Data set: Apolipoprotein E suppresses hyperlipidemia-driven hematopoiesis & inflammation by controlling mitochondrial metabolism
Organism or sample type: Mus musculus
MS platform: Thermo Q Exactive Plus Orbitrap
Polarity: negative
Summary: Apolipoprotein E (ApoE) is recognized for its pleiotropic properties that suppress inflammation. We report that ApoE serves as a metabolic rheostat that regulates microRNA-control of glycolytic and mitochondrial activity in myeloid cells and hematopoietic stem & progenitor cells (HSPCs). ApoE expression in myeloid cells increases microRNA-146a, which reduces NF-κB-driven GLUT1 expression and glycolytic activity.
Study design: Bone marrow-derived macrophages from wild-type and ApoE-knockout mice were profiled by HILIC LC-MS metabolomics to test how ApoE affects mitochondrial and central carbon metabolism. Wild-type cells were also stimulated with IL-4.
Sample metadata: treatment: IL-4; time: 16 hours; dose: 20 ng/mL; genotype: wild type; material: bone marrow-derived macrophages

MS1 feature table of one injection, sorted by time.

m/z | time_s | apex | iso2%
96.9763 | 732 | 4.4e5 | -
540.0543 | 732 | 3.6e5 | -
173.9578 | 732 | 2.8e5 | -
257.0158 | 732 | 2.4e5 | -
645.0830 | 732 | 2.1e5 | -
345.0110 | 732 | 2.0e5 | -
190.9706 | 732 | 1.8e5 | -
197.9941 | 732 | 1.4e5 | -
319.0086 | 732 | 1.4e5 | -
427.0147 | 732 | 1.3e5 | -
141.8019 | 732 | 1.2e5 | -
234.9758 | 732 | 1.1e5 | -
662.6068 | 732 | 1.0e5 | -
233.9245 | 732 | 9.1e4 | -
300.0682 | 732 | 8.1e4 | -
176.9497 | 732 | 7.3e4 | -
389.5171 | 732 | 6.6e4 | -
176.0011 | 732 | 6.1e4 | -
373.1024 | 732 | 6.1e4 | -
342.0789 | 732 | 5.9e4 | -
189.0407 | 732 | 5.7e4 | -
760.0870 | 732 | 5.3e4 | -
250.9819 | 734 | 1.3e6 | -
156.9977 | 734 | 9.5e5 | -
175.0016 | 734 | 9.4e5 | -
628.0600 | 734 | 8.9e5 | -
130.9575 | 734 | 6.7e5 | -
232.9249 | 734 | 5.3e5 | -
405.0328 | 734 | 3.9e5 | -
154.9478 | 734 | 2.5e5 | -
371.5519 | 734 | 1.8e5 | -
710.0645 | 734 | 1.6e5 | -
371.1055 | 734 | 1.6e5 | -
256.9615 | 734 | 1.6e5 | -
132.9543 | 734 | 1.5e5 | -
398.1056 | 734 | 1.0e5 | -
292.9461 | 734 | 9.7e4 | -
233.9788 | 734 | 9.1e4 | -
758.0962 | 734 | 8.8e4 | -
119.0309 | 734 | 8.4e4 | -
644.0342 | 734 | 8.1e4 | -
271.0413 | 734 | 8.1e4 | -
698.0834 | 734 | 7.0e4 | -
233.0783 | 734 | 6.8e4 | -
234.9216 | 734 | 6.6e4 | -
280.1042 | 734 | 6.6e4 | -
137.0280 | 734 | 6.4e4 | -
423.5537 | 734 | 6.2e4 | -
113.0552 | 734 | 6.1e4 | -
178.9841 | 734 | 5.4e4 | -
147.0122 | 734 | 5.0e4 | -
174.0041 | 735 | 1.1e5 | -
229.0833 | 735 | 6.5e4 | -
327.0680 | 735 | 6.4e4 | -
140.6743 | 735 | 5.8e4 | -
732.0468 | 735 | 5.2e4 | -
114.9208 | 735 | 5.1e4 | -
134.0476 | 737 | 5.8e5 | -
275.0362 | 737 | 1.9e5 | -
112.9374 | 737 | 8.6e4 | -
76.9703 | 737 | 6.0e4 | -
260.0890 | 737 | 5.2e4 | -
141.0618 | 739 | 2.9e5 | -
192.9677 | 739 | 1.3e5 | -
106.0411 | 739 | 1.2e5 | -
117.0559 | 739 | 1.1e5 | -
134.9440 | 739 | 9.9e4 | -
98.9719 | 739 | 8.1e4 | -
269.0892 | 739 | 6.1e4 | -
273.0570 | 739 | 5.8e4 | -
278.0107 | 739 | 5.6e4 | -
293.0289 | 740 | 7.7e5 | -
295.0259 | 740 | 3.1e5 | -
481.1077 | 740 | 2.1e5 | -
94.9252 | 740 | 1.7e5 | -
361.0556 | 740 | 1.4e5 | -
347.0407 | 740 | 1.1e5 | -
344.0066 | 740 | 9.0e4 | -
503.0895 | 740 | 9.0e4 | -
134.9759 | 740 | 7.6e4 | -
243.0463 | 740 | 6.8e4 | -
140.8417 | 742 | 3.6e5 | -
92.9281 | 742 | 2.8e5 | -
178.9730 | 742 | 2.3e5 | -
141.0376 | 742 | 1.5e5 | -
119.9471 | 742 | 1.3e5 | -
260.9759 | 742 | 5.5e4 | -
121.9442 | 742 | 5.5e4 | -
141.0785 | 744 | 2.3e5 | -
124.9996 | 745 | 6.4e4 | -
210.9317 | 747 | 8.9e5 | -
116.9288 | 747 | 8.0e5 | -
334.1263 | 747 | 4.9e5 | -
132.9533 | 747 | 3.3e5 | -
126.9052 | 747 | 2.9e5 | -
114.9365 | 747 | 1.6e5 | -
125.9005 | 747 | 1.5e5 | -
236.9531 | 747 | 1.5e5 | -
134.9503 | 747 | 1.4e5 | -
219.0624 | 747 | 1.2e5 | -
185.0458 | 747 | 1.0e5 | -
201.0519 | 747 | 9.7e4 | -
203.0675 | 747 | 8.4e4 | -
155.0086 | 747 | 7.4e4 | -
163.0251 | 749 | 1.2e6 | -
147.0301 | 749 | 1.1e6 | -
115.0038 | 749 | 8.8e5 | -
118.9988 | 749 | 8.8e5 | -
333.0600 | 749 | 8.4e5 | -
87.0091 | 749 | 7.9e5 | -
165.0196 | 749 | 7.2e5 | -
112.0406 | 749 | 6.6e5 | -
190.0183 | 749 | 6.1e5 | -
201.0407 | 749 | 5.4e5 | -
168.9911 | 749 | 5.0e5 | -
145.0509 | 749 | 3.5e5 | -
282.9486 | 749 | 3.4e5 | -
177.0408 | 749 | 3.1e5 | -
163.0402 | 749 | 2.4e5 | -
217.0720 | 749 | 2.3e5 | -
635.1258 | 749 | 2.3e5 | -
175.0615 | 749 | 2.1e5 | -
260.9665 | 749 | 2.0e5 | -
174.9469 | 749 | 2.0e5 | -
298.9227 | 749 | 1.4e5 | -
218.0132 | 749 | 1.3e5 | -
406.0939 | 749 | 1.3e5 | -
125.0247 | 749 | 1.2e5 | -
308.0993 | 749 | 1.1e5 | -
72.9933 | 749 | 9.9e4 | -
176.9010 | 749 | 9.3e4 | -
136.8632 | 749 | 8.4e4 | -
229.0121 | 749 | 7.7e4 | -
276.9407 | 749 | 7.5e4 | -
547.1216 | 749 | 6.4e4 | -
99.0088 | 749 | 5.0e4 | -
260.8735 | 751 | 3.3e5 | -
175.9373 | 751 | 2.6e5 | -
216.9189 | 751 | 2.5e5 | -
273.0384 | 751 | 2.3e5 | -
348.9033 | 751 | 1.3e5 | -
276.8478 | 751 | 1.1e5 | -
342.8770 | 751 | 8.4e4 | -
116.9347 | 751 | 7.4e4 | -
176.9421 | 751 | 6.5e4 | -
287.9858 | 751 | 5.5e4 | -
276.9320 | 751 | 5.2e4 | -
330.8927 | 752 | 4.5e5 | -
154.9190 | 752 | 4.3e5 | -
254.9113 | 752 | 2.7e5 | -
254.8657 | 752 | 2.3e5 | -
253.9144 | 752 | 2.2e5 | -
194.8558 | 752 | 1.6e5 | -
156.9160 | 752 | 1.3e5 | -
711.1115 | 752 | 1.1e5 | -
432.0937 | 752 | 8.9e4 | -
118.9421 | 752 | 8.3e4 | -
276.9514 | 752 | 7.7e4 | -
317.0190 | 752 | 6.5e4 | -
170.8929 | 752 | 5.2e4 | -
420.9971 | 752 | 5.2e4 | -
314.8774 | 754 | 1.2e6 | -
238.8917 | 754 | 1.2e6 | -
97.9594 | 754 | 1.1e6 | -
232.8836 | 754 | 1.0e6 | -
336.8593 | 754 | 9.9e5 | -
96.9569 | 754 | 8.9e5 | -
194.9353 | 754 | 8.9e5 | -
218.9054 | 754 | 7.4e5 | -
97.0595 | 754 | 6.3e5 | -
78.9591 | 754 | 5.5e5 | -
96.9337 | 754 | 3.6e5 | -
434.8268 | 754 | 3.3e5 | -
195.2115 | 754 | 3.1e5 | -
196.8857 | 754 | 3.1e5 | -
352.8335 | 754 | 2.7e5 | -
456.8088 | 754 | 2.7e5 | -
254.8945 | 754 | 2.7e5 | -
176.9337 | 754 | 2.6e5 | -
168.0434 | 754 | 2.4e5 | -
96.9492 | 754 | 2.3e5 | -
194.8270 | 754 | 2.1e5 | -
358.8416 | 754 | 1.9e5 | -
79.9574 | 754 | 1.7e5 | -
198.9192 | 754 | 1.6e5 | -
300.0495 | 754 | 1.6e5 | -
218.9136 | 754 | 1.6e5 | -
316.8733 | 754 | 1.5e5 | -
338.8552 | 754 | 1.2e5 | -
217.9092 | 754 | 1.1e5 | -
240.8873 | 754 | 1.1e5 | -
234.8802 | 754 | 1.0e5 | -
285.0108 | 754 | 9.7e4 | -
322.0450 | 754 | 6.8e4 | -
320.9878 | 754 | 6.7e4 | -
197.9228 | 754 | 6.2e4 | -
176.9173 | 756 | 1.2e6 | -
194.6425 | 756 | 2.4e5 | -
525.9130 | 756 | 2.2e5 | -
198.9273 | 756 | 1.2e5 | -
259.8395 | 756 | 1.2e5 | -
178.9133 | 756 | 9.0e4 | -
253.0391 | 756 | 8.1e4 | -
385.9740 | 756 | 7.7e4 | -
230.9818 | 756 | 7.1e4 | -
194.9368 | 757 | 4.6e5 | -
405.9640 | 757 | 3.9e5 | -
96.9238 | 757 | 3.7e5 | -
427.9458 | 757 | 2.8e5 | -
194.9570 | 757 | 9.6e4 | -
96.9351 | 759 | 3.0e5 | -
96.9952 | 759 | 3.0e5 | -
198.9085 | 759 | 2.7e5 | -
96.9869 | 759 | 2.5e5 | -
119.0308 | 759 | 7.8e4 | -
96.9470 | 759 | 5.9e4 | -
272.9924 | 761 | 8.7e5 | -
289.9857 | 761 | 7.8e5 | -
176.9267 | 761 | 7.6e5 | -
519.0319 | 761 | 6.7e5 | -
287.0082 | 761 | 6.4e5 | -
351.9604 | 761 | 4.4e5 | -
541.0141 | 761 | 3.4e5 | -
345.9528 | 761 | 3.0e5 | -
96.8615 | 761 | 2.6e5 | -
174.7861 | 761 | 1.7e5 | -
367.9345 | 761 | 1.1e5 | -
269.0338 | 761 | 1.0e5 | -
138.9709 | 761 | 8.5e4 | -
331.9743 | 761 | 8.5e4 | -
243.0148 | 761 | 8.4e4 | -
198.9587 | 761 | 8.2e4 | -
205.0357 | 762 | 1.1e6 | -
211.0260 | 762 | 8.5e5 | -
175.0188 | 762 | 8.2e5 | -
445.0539 | 762 | 7.2e5 | -
632.1038 | 762 | 5.9e5 | -
163.0251 | 762 | 5.4e5 | -
231.0512 | 762 | 4.7e5 | -
210.3462 | 762 | 4.3e5 | -
654.0855 | 762 | 3.6e5 | -
158.9393 | 762 | 3.3e5 | -
209.7101 | 762 | 3.0e5 | -
289.9952 | 762 | 2.5e5 | -
174.9605 | 762 | 2.2e5 | -
308.0056 | 762 | 1.7e5 | -
676.0689 | 762 | 1.6e5 | -
125.9003 | 762 | 1.5e5 | -
292.0318 | 762 | 1.4e5 | -
242.9782 | 762 | 1.3e5 | -
133.0091 | 762 | 1.0e5 | -
80.9636 | 762 | 9.9e4 | -
193.0355 | 762 | 9.5e4 | -
215.0562 | 762 | 8.1e4 | -
233.0077 | 762 | 7.8e4 | -
207.0521 | 762 | 6.3e4 | -
227.2020 | 762 | 5.8e4 | -
159.9397 | 762 | 5.2e4 | -
149.0094 | 764 | 1.0e6 | -
175.0172 | 764 | 8.9e5 | -
175.2664 | 764 | 6.6e5 | -
145.0509 | 764 | 6.4e5 | -
174.7825 | 764 | 4.7e5 | -
175.0151 | 764 | 3.1e5 | -
465.0292 | 764 | 2.8e5 | -
113.0246 | 764 | 2.2e5 | -
210.0422 | 764 | 2.1e5 | -
175.0375 | 764 | 2.0e5 | -
175.0503 | 764 | 1.9e5 | -
459.0217 | 764 | 1.7e5 | -
130.0624 | 764 | 1.5e5 | -
154.9287 | 764 | 1.5e5 | -
209.9483 | 764 | 1.4e5 | -
176.9360 | 764 | 1.3e5 | -
210.0623 | 764 | 1.1e5 | -
481.0027 | 764 | 1.1e5 | -
179.0201 | 764 | 1.0e5 | -
218.0389 | 764 | 9.9e4 | -
188.9434 | 764 | 8.7e4 | -
248.0236 | 764 | 7.4e4 | -
175.5015 | 764 | 7.3e4 | -
261.0255 | 764 | 6.3e4 | -
191.0200 | 766 | 1.0e6 | -
247.9846 | 766 | 8.0e5 | -
210.0369 | 766 | 3.6e5 | -
189.0519 | 766 | 3.3e5 | -
189.0319 | 766 | 2.0e5 | -
212.9715 | 766 | 1.8e5 | -
87.0453 | 766 | 1.5e5 | -
189.3115 | 766 | 1.5e5 | -
103.0038 | 766 | 1.4e5 | -
209.9932 | 766 | 9.3e4 | -
133.1742 | 766 | 7.9e4 | -
231.0277 | 766 | 6.6e4 | -
266.0888 | 766 | 6.5e4 | -
139.0403 | 766 | 6.3e4 | -
175.0314 | 767 | 8.9e5 | -
231.0149 | 767 | 8.3e5 | -
314.0140 | 767 | 7.3e5 | -
233.0668 | 767 | 6.6e5 | -
129.0196 | 767 | 6.3e5 | -
115.0038 | 767 | 6.0e5 | -
171.0304 | 767 | 4.9e5 | -
173.0093 | 767 | 3.7e5 | -
245.0305 | 767 | 2.9e5 | -
127.0403 | 767 | 2.8e5 | -
329.9882 | 767 | 2.7e5 | -
261.0619 | 767 | 1.9e5 | -
249.0619 | 767 | 1.9e5 | -
145.0146 | 767 | 1.8e5 | -
267.9872 | 767 | 1.6e5 | -
365.0638 | 767 | 1.5e5 | -
175.0536 | 767 | 1.4e5 | -
263.0412 | 767 | 1.3e5 | -
111.0089 | 767 | 1.2e5 | -
291.0835 | 767 | 1.2e5 | -
351.9703 | 767 | 1.1e5 | -
327.9990 | 767 | 1.1e5 | -
206.0390 | 767 | 1.0e5 | -
343.9729 | 767 | 1.0e5 | -
157.0075 | 767 | 9.9e4 | -
294.0833 | 767 | 9.6e4 | -
387.0455 | 767 | 8.3e4 | -
136.9178 | 767 | 8.3e4 | -
487.0106 | 767 | 7.3e4 | -
205.0721 | 767 | 6.8e4 | -
269.9845 | 767 | 5.1e4 | -
219.0512 | 769 | 1.1e6 | -
132.0305 | 769 | 7.4e5 | -
203.0564 | 769 | 5.8e5 | -
136.8918 | 769 | 4.6e5 | -
173.0458 | 769 | 3.8e5 | -
190.0183 | 769 | 3.0e5 | -
236.0307 | 769 | 2.8e5 | -
99.0087 | 769 | 2.2e5 | -
264.9991 | 769 | 1.8e5 | -
135.8949 | 769 | 1.7e5 | -
306.0769 | 769 | 1.7e5 | -
396.0176 | 769 | 1.4e5 | -
113.0488 | 769 | 1.2e5 | -
189.0772 | 769 | 7.6e4 | -
289.9692 | 769 | 5.6e4 | -
141.0117 | 771 | 5.3e5 | -
587.0313 | 771 | 2.7e5 | -
140.9554 | 771 | 2.2e5 | -
135.9713 | 771 | 1.8e5 | -
241.9945 | 771 | 8.0e4 | -
141.0055 | 771 | 7.1e4 | -
252.0048 | 771 | 5.5e4 | -
141.0217 | 772 | 4.2e5 | -
132.9547 | 772 | 1.8e5 | -
116.9287 | 774 | 1.0e6 | -
289.0681 | 774 | 1.9e5 | -
329.0309 | 774 | 1.6e5 | -
313.0529 | 774 | 1.0e5 | -
141.0278 | 774 | 8.6e4 | -
164.0119 | 774 | 8.3e4 | -
122.0248 | 774 | 8.2e4 | -
89.0218 | 774 | 6.3e4 | -
346.8795 | 774 | 5.4e4 | -
252.9789 | 776 | 5.4e5 | -
305.0235 | 776 | 3.7e5 | -
132.9532 | 776 | 2.8e5 | -
322.0452 | 776 | 2.8e5 | -
238.9942 | 776 | 2.1e5 | -
328.9594 | 776 | 1.7e5 | -
134.9502 | 776 | 1.6e5 | -
319.0084 | 776 | 1.4e5 | -
330.9563 | 776 | 1.1e5 | -
192.9677 | 776 | 8.1e4 | -
124.9995 | 776 | 7.0e4 | -
293.1356 | 776 | 6.5e4 | -
176.9494 | 776 | 6.4e4 | -
243.0462 | 776 | 6.2e4 | -
154.9965 | 776 | 6.1e4 | -
311.0500 | 776 | 5.3e4 | -
141.0402 | 776 | 5.1e4 | -
293.0289 | 778 | 2.0e5 | -
125.9003 | 778 | 1.8e5 | -
236.9531 | 778 | 1.6e5 | -
190.9706 | 778 | 1.4e5 | -
215.0331 | 778 | 1.1e5 | -
320.9972 | 778 | 1.1e5 | -
135.0201 | 778 | 9.3e4 | -
387.0271 | 778 | 7.2e4 | -
198.9758 | 778 | 5.5e4 | -
321.0058 | 778 | 5.4e4 | -
253.9784 | 778 | 5.3e4 | -
61.9883 | 779 | 1.2e6 | -
116.9288 | 779 | 1.0e6 | -
141.1923 | 779 | 2.8e5 | -
178.9730 | 779 | 1.9e5 | -
119.0306 | 779 | 7.3e4 | -
251.0200 | 781 | 1.0e5 | -
236.0238 | 781 | 5.6e4 | -
125.9003 | 783 | 1.6e5 | -
145.0620 | 783 | 1.5e5 | -
140.9977 | 784 | 1.2e5 | -
373.0305 | 784 | 6.1e4 | -
139.9932 | 784 | 6.1e4 | -
